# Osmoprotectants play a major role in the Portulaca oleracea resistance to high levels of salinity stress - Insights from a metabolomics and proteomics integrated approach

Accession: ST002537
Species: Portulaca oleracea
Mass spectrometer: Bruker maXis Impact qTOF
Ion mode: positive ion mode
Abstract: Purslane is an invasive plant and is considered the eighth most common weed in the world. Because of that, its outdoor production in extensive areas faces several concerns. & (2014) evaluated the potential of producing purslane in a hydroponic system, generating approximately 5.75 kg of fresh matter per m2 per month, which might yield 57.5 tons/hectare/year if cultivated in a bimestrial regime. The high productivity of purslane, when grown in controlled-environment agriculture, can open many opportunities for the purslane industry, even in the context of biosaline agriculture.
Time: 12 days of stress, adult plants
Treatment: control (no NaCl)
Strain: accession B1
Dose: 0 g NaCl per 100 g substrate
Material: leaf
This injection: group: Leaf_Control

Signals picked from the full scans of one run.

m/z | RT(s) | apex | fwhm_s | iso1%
498.9 | 6 | 9.7e4 | 3 | 10
770.9 | 6 | 8.6e4 | 3 | 13
906.8 | 6 | 5.9e4 | 3 | 16
974.8 | 6 | 5.0e4 | 3 | 15
294.9 | 6 | 4.5e4 | 3 | 5
804.8 | 6 | 3.2e4 | 3 | 15
872.8 | 6 | 3.0e4 | 3 | 16
805.3 | 6 | 9.7e3 | 3 | -
873.3 | 6 | 9.7e3 | 3 | -
952.1 | 6 | 8.7e3 | 3 | -
997.5 | 6 | 7.8e3 | 3 | -
737.4 | 6 | 6.1e3 | 3 | -
242.9 | 6 | 5.5e3 | 3 | -
997.8 | 6 | 5.1e3 | 3 | 34
884.2 | 6 | 4.7e3 | 3 | -
952.5 | 6 | 4.4e3 | 3 | 37
668.9 | 6 | 4.2e3 | 4 | -
907.2 | 6 | 3.4e3 | 3 | 46
998.1 | 6 | 3.2e3 | 3 | -
907.3 | 6 | 9.5e3 | 3 | 17
975.3 | 6 | 7.9e3 | 3 | -
975.1 | 6 | 4.5e3 | 3 | -
81.0 | 7 | 1.5e4 | 4 | -
840.8 | 7 | 5.0e3 | 4 | -
271.0 | 7 | 4.1e3 | 4 | -
157.1 | 7 | 2.7e4 | 4 | 10
288.9 | 7 | 3.2e3 | 4 | -
121.1 | 9 | 5.4e3 | 37 | -
118.1 | 14 | 7.1e3 | 35 | -
224.1 | 19 | 5.9e3 | 37 | -
84.1 | 32 | 3.2e3 | 28 | -
142.0 | 42 | 3.4e3 | 3 | -
88.0 | 43 | 1.6e4 | 1 | -
97.0 | 43 | 1.4e4 | 1 | -
185.1 | 43 | 2.2e4 | 1 | -
98.0 | 43 | 4.4e3 | 1 | -
204.1 | 44 | 3.3e3 | 2 | -
243.0 | 44 | 2.0e4 | 1 | -
299.0 | 44 | 6.1e3 | 2 | -
135.0 | 44 | 5.6e3 | 2 | -
81.0 | 44 | 5.4e3 | 7 | -
241.0 | 45 | 3.1e4 | 2 | -
244.0 | 45 | 6.8e3 | 2 | -
205.1 | 45 | 4.3e4 | 2 | -
99.0 | 45 | 1.5e4 | 2 | -
98.0 | 45 | 7.7e3 | 6 | -
447.9 | 45 | 4.2e3 | 4 | -
296.9 | 45 | 3.3e3 | 5 | -
88.5 | 46 | 5.9e4 | 7 | -
100.1 | 46 | 1.7e4 | 6 | 15
130.0 | 46 | 7.4e3 | 6 | -
135.0 | 46 | 6.5e3 | 5 | -
445.0 | 46 | 4.3e3 | 4 | -
584.9 | 46 | 4.1e3 | 4 | -
468.9 | 46 | 4.1e3 | 4 | 49
83.5 | 46 | 3.5e3 | 5 | -
543.9 | 46 | 3.3e3 | 4 | -
241.0 | 46 | 4.8e4 | 3 | -
110.0 | 46 | 3.7e4 | 5 | 10
89.0 | 46 | 2.5e4 | 6 | -
186.1 | 46 | 1.9e4 | 3 | -
441.0 | 46 | 1.4e4 | 4 | -
245.0 | 46 | 9.8e3 | 4 | 25
443.0 | 46 | 9.6e3 | 4 | 47
410.9 | 46 | 8.8e3 | 4 | -
89.0 | 46 | 8.0e3 | 5 | -
403.9 | 46 | 7.8e3 | 4 | -
268.9 | 46 | 7.8e3 | 4 | -
442.0 | 46 | 7.4e3 | 4 | -
289.0 | 46 | 6.9e3 | 4 | -
208.1 | 46 | 6.8e3 | 5 | -
446.9 | 46 | 6.5e3 | 5 | -
412.9 | 46 | 6.3e3 | 4 | 43
172.1 | 46 | 6.3e3 | 5 | -
516.9 | 46 | 6.0e3 | 5 | -
315.0 | 46 | 5.8e3 | 4 | -
209.1 | 46 | 5.5e3 | 5 | -
584.4 | 46 | 4.1e3 | 4 | -
334.0 | 46 | 3.9e3 | 4 | -
544.9 | 46 | 3.7e3 | 4 | -
555.9 | 46 | 3.6e3 | 4 | -
554.9 | 46 | 3.5e3 | 4 | -
470.9 | 46 | 3.5e3 | 5 | -
270.9 | 46 | 3.4e3 | 4 | -
582.4 | 46 | 3.3e3 | 4 | -
449.9 | 46 | 3.1e3 | 3 | -
145.0 | 46 | 4.9e5 | 5 | 14
147.1 | 46 | 2.0e5 | 5 | 13
187.1 | 46 | 1.5e5 | 5 | 20
259.0 | 46 | 1.4e5 | 3 | 30
261.0 | 46 | 1.2e5 | 4 | 30
165.1 | 46 | 5.2e4 | 5 | 18
205.1 | 46 | 5.1e4 | 3 | 20
243.0 | 46 | 3.0e4 | 3 | -
203.1 | 46 | 2.2e4 | 4 | -
82.5 | 46 | 1.9e4 | 6 | -
401.9 | 46 | 1.2e4 | 4 | -
244.0 | 46 | 1.1e4 | 3 | -
428.9 | 46 | 1.1e4 | 4 | -
202.0 | 46 | 1.1e4 | 4 | -
526.9 | 46 | 1.0e4 | 4 | 56
203.0 | 46 | 8.9e3 | 4 | -
333.0 | 46 | 8.5e3 | 4 | -
514.9 | 46 | 6.4e3 | 4 | -
411.9 | 46 | 6.0e3 | 4 | -
429.9 | 46 | 5.6e3 | 4 | -
111.0 | 46 | 5.5e3 | 6 | -
184.0 | 46 | 4.9e3 | 5 | -
159.0 | 46 | 4.8e3 | 5 | -
373.0 | 46 | 4.7e3 | 4 | 38
528.9 | 46 | 4.2e3 | 4 | 33
517.9 | 46 | 3.4e3 | 4 | -
555.4 | 46 | 3.4e3 | 4 | -
469.9 | 46 | 3.3e3 | 4 | -
317.0 | 46 | 3.1e3 | 4 | -
79.5 | 47 | 1.1e5 | 6 | -
185.1 | 47 | 1.0e5 | 5 | 20
87.0 | 47 | 4.8e4 | 5 | -
219.0 | 47 | 4.4e4 | 5 | 26
97.0 | 47 | 4.2e4 | 6 | -
105.0 | 47 | 3.3e4 | 5 | 5
201.0 | 47 | 3.2e4 | 4 | -
640.9 | 47 | 3.0e4 | 4 | 54
638.9 | 47 | 2.2e4 | 4 | -
242.0 | 47 | 2.1e4 | 4 | -
639.9 | 47 | 2.1e4 | 4 | -
400.9 | 47 | 2.1e4 | 5 | -
99.0 | 47 | 1.8e4 | 4 | -
183.0 | 47 | 1.7e4 | 4 | -
168.1 | 47 | 1.7e4 | 5 | -
301.1 | 47 | 1.5e4 | 4 | 33
402.9 | 47 | 1.5e4 | 4 | -
299.0 | 47 | 1.5e4 | 3 | -
287.0 | 47 | 1.4e4 | 4 | -
79.0 | 47 | 1.2e4 | 5 | -
642.9 | 47 | 1.2e4 | 4 | 48
131.0 | 47 | 1.2e4 | 5 | -
82.0 | 47 | 1.1e4 | 6 | -
108.6 | 47 | 1.1e4 | 7 | -
524.9 | 47 | 1.0e4 | 4 | -
305.0 | 47 | 8.4e3 | 5 | -
525.9 | 47 | 6.6e3 | 4 | -
583.9 | 47 | 5.8e3 | 4 | -
448.9 | 47 | 5.1e3 | 5 | -
300.0 | 47 | 5.1e3 | 4 | -
515.9 | 47 | 5.0e3 | 4 | -
84.0 | 47 | 4.9e3 | 4 | -
583.4 | 47 | 4.9e3 | 4 | -
335.0 | 47 | 4.6e3 | 5 | 32
404.9 | 47 | 4.6e3 | 4 | 38
141.0 | 47 | 4.4e3 | 5 | -
542.9 | 47 | 4.2e3 | 4 | -
133.0 | 47 | 3.9e3 | 5 | -
382.9 | 47 | 3.9e3 | 4 | -
169.1 | 47 | 3.7e3 | 5 | -
290.0 | 47 | 3.6e3 | 4 | -
247.0 | 47 | 3.6e3 | 4 | -
754.9 | 47 | 3.5e3 | 4 | 66
556.4 | 47 | 3.4e3 | 3 | 45
431.9 | 47 | 3.1e3 | 3 | -
469.0 | 47 | 3.1e3 | 3 | -
706.9 | 47 | 3.0e3 | 4 | -
127.0 | 47 | 3.6e5 | 5 | 13
88.0 | 47 | 1.0e5 | 6 | -
163.0 | 47 | 8.5e4 | 6 | 15
189.1 | 47 | 7.5e4 | 5 | 22
99.6 | 47 | 5.6e4 | 6 | -
170.1 | 47 | 3.9e4 | 5 | 17
80.0 | 47 | 3.1e4 | 7 | -
100.6 | 47 | 1.2e4 | 6 | -
97.5 | 47 | 9.9e3 | 7 | -
303.1 | 47 | 7.6e3 | 4 | -
430.9 | 47 | 6.6e3 | 4 | -
83.0 | 47 | 6.5e3 | 5 | -
101.0 | 47 | 5.6e3 | 5 | -
582.9 | 47 | 5.5e3 | 4 | -
175.1 | 47 | 5.2e3 | 5 | -
307.0 | 47 | 4.7e3 | 5 | -
644.9 | 47 | 4.2e3 | 4 | -
173.1 | 47 | 4.1e3 | 5 | -
304.1 | 47 | 3.5e3 | 4 | -
119.0 | 47 | 3.4e3 | 6 | -
269.9 | 47 | 3.4e3 | 4 | -
102.6 | 47 | 3.1e3 | 6 | -
91.0 | 47 | 5.5e4 | 6 | -
207.1 | 47 | 3.5e4 | 5 | -
108.1 | 47 | 3.3e4 | 6 | -
117.0 | 47 | 2.3e4 | 6 | -
80.5 | 47 | 1.8e4 | 6 | -
100.0 | 47 | 1.2e4 | 5 | -
89.5 | 47 | 9.2e3 | 7 | -
92.0 | 47 | 9.2e3 | 6 | -
109.1 | 47 | 7.1e3 | 5 | -
288.0 | 47 | 6.7e3 | 5 | -
106.0 | 47 | 4.6e3 | 6 | -
306.0 | 47 | 4.4e3 | 5 | -
91.5 | 48 | 1.3e4 | 6 | -
204.1 | 48 | 5.4e3 | 4 | -
236.9 | 50 | 4.7e3 | 3 | -
320.9 | 50 | 1.7e4 | 2 | 15
